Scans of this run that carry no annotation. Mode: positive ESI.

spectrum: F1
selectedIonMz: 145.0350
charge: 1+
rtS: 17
mz: [59.9409, 62.9294, 84.9598, 97.0077, 102.9703, 115.9540, 118.9673, 121.9661, 122.0192, 133.9646]
i: [71, 42, 402, 70, 72, 62, 76, 224, 999, 90]

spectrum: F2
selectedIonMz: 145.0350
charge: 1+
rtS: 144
mz: [62.9295, 84.9598, 85.9631, 97.0076, 100.1122, 102.9702, 103.9555, 120.9807, 121.9661, 122.0192]
i: [101, 999, 65, 54, 68, 185, 78, 55, 747, 972]

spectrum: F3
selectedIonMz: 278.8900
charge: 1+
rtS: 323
mz: [64.9777, 80.9480, 90.9765, 216.9857]
i: [148, 999, 125, 74]

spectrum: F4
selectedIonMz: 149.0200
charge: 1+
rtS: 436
mz: [51.9174, 64.9277, 108.0941, 121.0283, 123.9648, 124.9675, 126.0558, 149.0235]
i: [49, 85, 73, 220, 65, 104, 80, 999]

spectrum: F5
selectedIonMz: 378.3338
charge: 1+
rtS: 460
mz: [142.8238, 184.8883, 236.8118, 242.8474, 259.8495, 378.3344]
i: [15, 112, 15, 26, 15, 999]

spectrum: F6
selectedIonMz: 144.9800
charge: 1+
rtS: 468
mz: [62.9294, 103.9555, 121.9661, 144.9820]
i: [192, 129, 999, 63]

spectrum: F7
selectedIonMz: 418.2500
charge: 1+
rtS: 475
mz: [90.9766, 403.2244, 404.2288, 418.2481]
i: [45, 999, 128, 794]

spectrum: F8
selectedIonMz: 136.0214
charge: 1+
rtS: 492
mz: [136.0216, 136.0617, 136.0868, 136.1118]
i: [999, 150, 103, 203]

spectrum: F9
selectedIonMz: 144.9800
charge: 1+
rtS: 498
mz: [62.9295, 103.9555, 121.9661, 144.9821]
i: [180, 125, 999, 70]

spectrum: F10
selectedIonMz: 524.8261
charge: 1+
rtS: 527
mz: [184.8893, 201.1162, 252.8771, 320.8613, 339.7727, 430.8169]
i: [999, 41, 578, 328, 44, 52]

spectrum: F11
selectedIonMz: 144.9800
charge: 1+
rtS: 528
mz: [62.9294, 103.9555, 121.9661, 144.9821]
i: [190, 120, 999, 68]

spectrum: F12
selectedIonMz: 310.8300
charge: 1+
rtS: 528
mz: [64.9239, 90.9766, 184.8889, 242.8484, 289.2476]
i: [47, 250, 999, 113, 60]

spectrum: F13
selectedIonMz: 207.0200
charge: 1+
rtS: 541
mz: [115.9641, 116.9727, 133.9746, 156.9906, 165.9912, 184.0014]
i: [999, 45, 311, 69, 86, 128]

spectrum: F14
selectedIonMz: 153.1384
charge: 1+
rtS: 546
mz: [88.0043, 89.0020, 90.0007, 97.0096, 98.0072, 100.0142, 101.0111, 107.0127, 111.0203, 112.0180, 115.9641, 117.9594, 133.9743, 135.9701, 140.9755, 153.1386]
i: [374, 760, 49, 249, 480, 232, 182, 35, 35, 202, 114, 194, 36, 104, 47, 999]

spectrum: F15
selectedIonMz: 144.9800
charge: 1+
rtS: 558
mz: [62.9294, 103.9555, 121.9661, 144.9821]
i: [178, 118, 999, 67]

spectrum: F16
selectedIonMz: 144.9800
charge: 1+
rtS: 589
mz: [62.9295, 103.9555, 121.9661, 144.9821]
i: [180, 116, 999, 69]

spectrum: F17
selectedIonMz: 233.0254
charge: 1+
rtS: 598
mz: [87.9770, 104.0082, 105.0040, 147.0147, 147.1120, 174.1295]
i: [599, 999, 191, 324, 47, 57]

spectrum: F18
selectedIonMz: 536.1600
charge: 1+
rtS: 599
mz: [73.0472, 91.0576, 149.0450, 167.0555, 195.9702, 225.0427, 239.0949, 263.9568, 281.0508, 299.0612, 300.0618, 331.9450, 344.9760, 359.0273, 415.0364]
i: [96, 212, 244, 478, 317, 47, 91, 184, 155, 999, 146, 93, 141, 47, 96]

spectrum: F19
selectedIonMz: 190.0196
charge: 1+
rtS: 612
mz: [87.9770, 104.0084, 149.0235]
i: [681, 999, 85]

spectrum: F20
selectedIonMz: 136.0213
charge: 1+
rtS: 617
mz: [72.8865, 136.0216]
i: [45, 999]

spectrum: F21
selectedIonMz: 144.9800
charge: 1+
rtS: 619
mz: [62.9294, 103.9556, 121.9661, 144.9821]
i: [190, 129, 999, 69]

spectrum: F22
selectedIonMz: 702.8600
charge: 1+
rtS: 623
mz: [90.9766, 158.9641, 226.9516, 680.6850]
i: [575, 582, 999, 45]

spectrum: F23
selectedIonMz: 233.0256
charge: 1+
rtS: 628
mz: [87.9772, 89.1186, 104.0082, 105.0037, 147.0140, 173.1649]
i: [581, 48, 999, 95, 311, 56]

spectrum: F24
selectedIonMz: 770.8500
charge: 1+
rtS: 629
mz: [50.0730, 77.8726, 90.9767, 158.9639, 226.9520, 467.6790, 569.7000, 625.0281]
i: [49, 55, 440, 546, 999, 71, 90, 75]

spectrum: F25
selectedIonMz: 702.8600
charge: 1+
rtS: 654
mz: [90.9768, 101.9961, 105.1159, 158.9639, 209.0134, 226.9517, 280.0959, 688.0281]
i: [666, 45, 45, 619, 51, 999, 58, 64]

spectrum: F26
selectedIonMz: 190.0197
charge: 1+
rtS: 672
mz: [87.9771, 104.0083, 108.9041, 149.0239, 160.0843]
i: [632, 999, 121, 100, 61]

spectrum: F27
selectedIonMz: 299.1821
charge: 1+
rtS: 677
mz: [51.4309, 58.4086, 60.6860, 67.1741, 69.8272, 79.0325, 107.5208, 162.9978, 248.5535, 299.1822]
i: [54, 64, 61, 64, 63, 68, 77, 392, 100, 999]

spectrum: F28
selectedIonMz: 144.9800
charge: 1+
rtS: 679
mz: [62.9294, 103.9555, 121.9660, 144.9820]
i: [180, 128, 999, 74]

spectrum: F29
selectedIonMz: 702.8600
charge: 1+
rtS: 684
mz: [53.9885, 90.9766, 158.9639, 226.9517, 362.9245, 531.9050]
i: [44, 637, 684, 999, 67, 63]

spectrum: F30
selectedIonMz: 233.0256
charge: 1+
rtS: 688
mz: [87.9770, 104.0083, 105.0045, 147.0145, 162.8082]
i: [666, 999, 45, 237, 56]

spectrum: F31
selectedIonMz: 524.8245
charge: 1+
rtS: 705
mz: [64.9776, 90.9767, 184.8887, 252.8762, 270.1475, 320.8644]
i: [42, 70, 999, 580, 43, 333]

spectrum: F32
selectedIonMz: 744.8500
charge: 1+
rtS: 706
mz: [64.9778, 90.9766, 200.9522, 226.9514, 336.9273, 404.9143]
i: [576, 64, 999, 48, 238, 53]

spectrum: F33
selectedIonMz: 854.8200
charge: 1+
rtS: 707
mz: [64.9777, 90.9765, 137.9722, 158.9650, 174.9530, 200.9517, 226.9513, 234.0666, 242.9415, 269.2335, 287.8290, 310.9271, 348.8503, 378.9137, 516.2437]
i: [491, 174, 43, 63, 999, 465, 80, 47, 69, 45, 56, 455, 48, 300, 56]

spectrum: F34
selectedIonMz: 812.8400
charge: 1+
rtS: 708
mz: [64.9778, 90.9767, 158.9642, 200.9521, 226.9513, 336.9261, 404.9167]
i: [517, 107, 94, 999, 146, 210, 60]

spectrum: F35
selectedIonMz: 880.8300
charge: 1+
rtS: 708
mz: [64.9779, 90.9766, 200.9523, 226.9508, 336.9259, 853.9726]
i: [442, 213, 999, 48, 244, 45]

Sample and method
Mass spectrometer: Q Exactive
Run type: blank
Dataset: ONR Primary - Rat - fecal
Accession: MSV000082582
